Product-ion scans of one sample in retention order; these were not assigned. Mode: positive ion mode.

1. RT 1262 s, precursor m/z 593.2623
591.256	278
593.267	999

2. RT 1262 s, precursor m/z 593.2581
533.252	83
591.248	999

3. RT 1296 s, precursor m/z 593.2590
533.245	999
534.232	298
534.351	318
561.581	167

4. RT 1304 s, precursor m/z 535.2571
507.285	30
508.263	32
535.265	999

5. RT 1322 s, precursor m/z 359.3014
57.072	87
67.053	210
69.068	291
71.085	999
72.088	93
73.063	51
75.043	57
80.051	54
81.070	502
82.074	75
83.086	347
85.065	78
85.100	879
86.102	96
95.085	919
96.089	117
97.101	444
98.104	44
99.116	165
101.075	43
109.102	507
111.115	234
113.130	105
123.116	266
125.137	43
127.147	61
137.133	83
141.163	51
249.258	57
250.273	46
267.265	302
268.273	80
285.274	84
341.315	156
341.390	63
342.312	92

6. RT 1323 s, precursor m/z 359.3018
57.072	80
58.072	34
67.053	271
69.071	182
71.085	999
72.086	78
75.040	34
79.049	38
79.067	34
81.070	440
83.084	217
84.086	44
85.063	45
85.101	831
87.043	36
95.085	723
96.089	138
97.100	381
98.102	46
99.116	127
100.120	46
103.073	49
109.101	301
110.100	36
111.117	138
113.133	76
117.090	34
123.117	151
137.132	126
141.162	36
249.252	40
267.265	185
268.276	86
285.279	75
341.304	209
342.313	42

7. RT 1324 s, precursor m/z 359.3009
57.070	35
67.053	193
69.068	108
71.085	999
72.089	41
79.049	32
81.068	251
82.070	35
83.085	285
84.088	26
85.100	675
86.105	57
89.057	29
93.071	35
95.085	597
96.087	54
97.101	317
99.117	133
109.100	305
110.102	47
111.074	26
111.116	172
113.132	58
123.115	165
125.131	48
127.145	86
137.129	82
141.158	28
151.144	29
249.249	45
267.266	158
268.270	30
285.281	70
303.274	38
341.300	117
342.289	31

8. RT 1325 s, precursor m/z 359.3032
67.052	312
69.069	148
71.085	911
72.085	107
75.044	75
81.069	460
83.086	298
85.100	999
93.067	54
95.085	839
96.089	144
97.099	374
99.115	145
109.100	483
110.103	58
111.078	40
111.117	154
113.126	87
123.116	177
125.126	53
127.147	53
137.131	133
141.162	44
151.146	40
165.159	50
267.265	200
267.332	40
268.266	66
268.328	56
285.279	91
286.279	64
341.303	181
342.304	43

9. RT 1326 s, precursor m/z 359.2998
57.068	61
67.052	189
69.068	219
71.084	999
72.086	83
81.070	396
82.075	46
83.084	221
85.100	742
86.105	37
95.084	677
96.087	64
97.101	299
98.103	40
99.116	141
103.076	50
109.100	384
111.118	96
113.057	39
113.129	48
123.117	235
125.129	61
127.148	62
137.135	116
138.128	65
249.251	46
267.266	202
285.276	74
303.283	43
341.309	170

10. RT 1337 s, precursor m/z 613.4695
67.052	95
83.083	54
105.069	74
121.096	92
123.113	74
133.102	75
163.156	61
165.161	52
241.194	52
259.199	63
261.212	107
270.234	74
273.214	76
289.210	54
309.230	57
335.261	183
336.258	100
337.270	173
428.422	67
517.391	69
529.399	57
539.431	59
595.475	154
613.477	999

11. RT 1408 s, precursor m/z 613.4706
95.086	189
97.118	167
107.087	223
109.102	389
119.081	178
121.101	231
133.099	305
135.110	184
147.111	325
149.136	251
159.118	175
201.150	175
205.201	178
243.216	203
259.210	421
261.214	364
262.226	209
279.230	195
291.289	186
313.246	265
333.234	353
335.256	999
336.263	214
337.273	565
338.271	178
349.273	226
409.368	189
464.366	271
489.351	299
503.379	282
517.363	175
539.438	407
567.452	186
595.477	965
596.477	401
611.237	209

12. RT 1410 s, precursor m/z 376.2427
209.130	500
253.728	448
292.207	655
293.186	672
302.183	999

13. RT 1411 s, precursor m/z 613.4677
81.069	55
83.085	32
93.068	31
95.084	108
109.101	54
121.099	33
123.114	42
135.115	45
137.133	34
147.114	43
148.118	33
161.126	35
163.147	38
164.149	30
207.164	32
215.168	28
241.195	29
259.200	97
261.222	100
277.243	46
291.219	34
333.253	31
335.256	208
336.251	92
337.267	97
337.316	31
338.266	29
489.346	40
489.422	31
490.358	30
502.359	40
531.407	41
539.473	35
595.464	83
596.470	69
613.476	999

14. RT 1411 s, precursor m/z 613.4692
81.071	198
95.083	274
97.106	156
109.101	351
119.083	153
121.098	244
123.115	439
134.099	171
135.115	136
137.130	161
161.132	146
179.172	148
183.151	138
241.185	198
243.223	176
259.201	434
260.214	239
261.219	552
305.239	148
317.243	130
331.297	138
333.241	419
335.257	999
336.258	198
336.312	176
337.271	545
339.282	133
473.458	133
476.340	161
503.374	156
529.383	166
540.452	146
543.379	191
544.415	133
595.465	595
596.471	419

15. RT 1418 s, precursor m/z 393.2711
293.180	23
302.188	52
376.255	999
377.255	248

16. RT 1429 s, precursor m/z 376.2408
131.097	404
209.131	817
275.183	734
292.201	661
292.239	595
293.181	999
294.179	602
302.194	933
358.256	545

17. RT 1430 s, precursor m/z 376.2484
208.150	487
292.213	650
293.190	705
302.182	999

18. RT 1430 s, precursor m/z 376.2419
209.131	276
275.174	297
292.197	676
293.186	380
302.181	999

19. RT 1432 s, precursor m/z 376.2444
85.100	256
292.197	617
293.185	698
302.182	999
303.184	377
358.248	411

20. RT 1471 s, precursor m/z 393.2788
292.221	22
293.186	26
302.193	22
376.260	999
377.256	338
378.269	51

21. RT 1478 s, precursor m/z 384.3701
62.059	999
63.063	75
64.067	41
67.054	79
69.068	41
71.085	145
81.068	62
83.086	125
85.100	197
95.083	196
97.100	109
99.118	37
109.099	76
111.120	38
123.117	95
366.366	216
367.359	202
368.349	35
368.390	59

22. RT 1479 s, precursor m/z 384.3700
62.060	999
67.053	75
69.067	81
71.085	245
81.065	114
83.085	45
85.100	165
95.087	131
97.101	72
99.116	63
109.099	126
123.116	67
137.135	80
305.321	43
366.370	248
367.359	422
369.371	45
384.375	111

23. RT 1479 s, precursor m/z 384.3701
62.060	999
63.064	28
67.051	50
68.994	28
69.070	45
71.085	116
81.069	106
83.085	45
85.100	231
95.086	135
97.104	38
99.114	53
109.100	99
111.117	41
181.197	36
366.375	131
367.356	306

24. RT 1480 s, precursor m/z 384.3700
62.060	999
63.062	27
67.054	86
69.073	36
71.083	157
72.087	28
81.068	110
83.084	89
85.100	199
95.087	147
97.102	59
99.117	71
109.101	76
123.114	55
124.128	29
127.144	32
137.126	25
141.129	36
183.216	32
305.317	33
366.369	139
366.431	44
367.360	284
368.360	79

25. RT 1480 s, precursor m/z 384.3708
62.060	999
63.062	60
69.067	68
70.071	30
71.086	259
81.070	146
83.088	86
85.100	236
95.083	146
97.100	93
109.102	80
111.113	39
366.372	173
367.353	418
368.362	63
384.371	106

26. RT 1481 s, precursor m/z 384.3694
62.060	999
63.062	73
67.056	36
69.072	42
71.085	216
72.086	38
81.071	96
83.084	48
85.100	203
95.083	140
97.100	83
99.117	36
109.102	60
111.116	32
113.128	39
123.117	55
127.147	25
137.063	33
366.368	142
367.358	190
368.358	107

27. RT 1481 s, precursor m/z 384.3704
57.070	32
62.060	999
67.053	60
71.084	307
81.068	81
83.085	88
85.102	160
95.084	227
97.101	83
99.120	75
109.100	102
111.118	59
113.134	61
123.115	83
245.249	37
366.375	181
367.361	321
368.352	77

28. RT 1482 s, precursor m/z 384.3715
62.060	999
63.066	34
67.054	74
71.085	265
81.069	40
83.085	69
85.100	120
86.104	32
95.088	148
97.099	56
98.102	35
99.112	61
109.102	110
113.130	40
123.112	40
366.366	153
367.358	230
368.366	96

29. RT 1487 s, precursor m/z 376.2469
209.126	601
275.200	433
292.199	593
293.203	964
302.181	999
303.189	734

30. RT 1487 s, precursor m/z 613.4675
81.070	80
89.063	51
95.082	61
123.114	49
133.122	64
145.099	71
161.131	77
213.162	56
227.161	69
259.195	87
261.221	137
333.243	123
335.133	54
335.255	80
336.271	62
337.267	94
431.351	54
531.424	59
595.478	82
596.480	96
613.475	999

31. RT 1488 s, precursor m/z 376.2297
275.179	329
292.201	722
293.191	479
302.182	999
303.185	364

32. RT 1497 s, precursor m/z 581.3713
221.159	54
251.141	56
297.143	130
325.140	532
326.148	102
343.148	999
344.160	178

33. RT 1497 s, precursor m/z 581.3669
95.076	41
209.091	41
243.075	61
259.108	38
279.137	84
297.143	66
298.151	33
307.133	42
325.140	592
326.146	109
343.149	999
344.156	177
344.216	43

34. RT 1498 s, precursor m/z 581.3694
95.085	38
211.112	31
241.069	35
243.077	30
279.135	78
297.146	80
325.141	671
326.154	75
327.156	36
343.153	999
344.149	369
432.168	32

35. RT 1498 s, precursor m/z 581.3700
67.054	33
151.092	28
239.276	32
243.061	25
277.223	32
279.135	79
297.148	57
325.142	503
326.151	135
327.165	29
343.150	999
344.152	155
346.167	34

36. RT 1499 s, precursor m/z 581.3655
181.088	33
199.099	38
214.121	32
229.081	31
244.072	33
250.131	40
279.131	52
297.141	62
307.145	32
325.141	668
326.148	144
327.155	38
327.211	31
343.153	999
344.154	249
345.156	49
409.188	34

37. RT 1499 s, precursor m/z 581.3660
279.139	52
297.149	92
307.132	35
325.141	658
326.150	167
327.157	48
343.155	999
344.156	206
581.372	318

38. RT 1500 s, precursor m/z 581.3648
240.277	40
243.067	57
279.130	97
296.788	41
297.143	129
325.140	752
326.147	180
343.154	999
344.153	359

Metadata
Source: Eremophila macdonnellii
Acquired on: micrOTOF-Q II
Sample: setting: eremean; phylogenetic clade: h; material: leaf extract
Study: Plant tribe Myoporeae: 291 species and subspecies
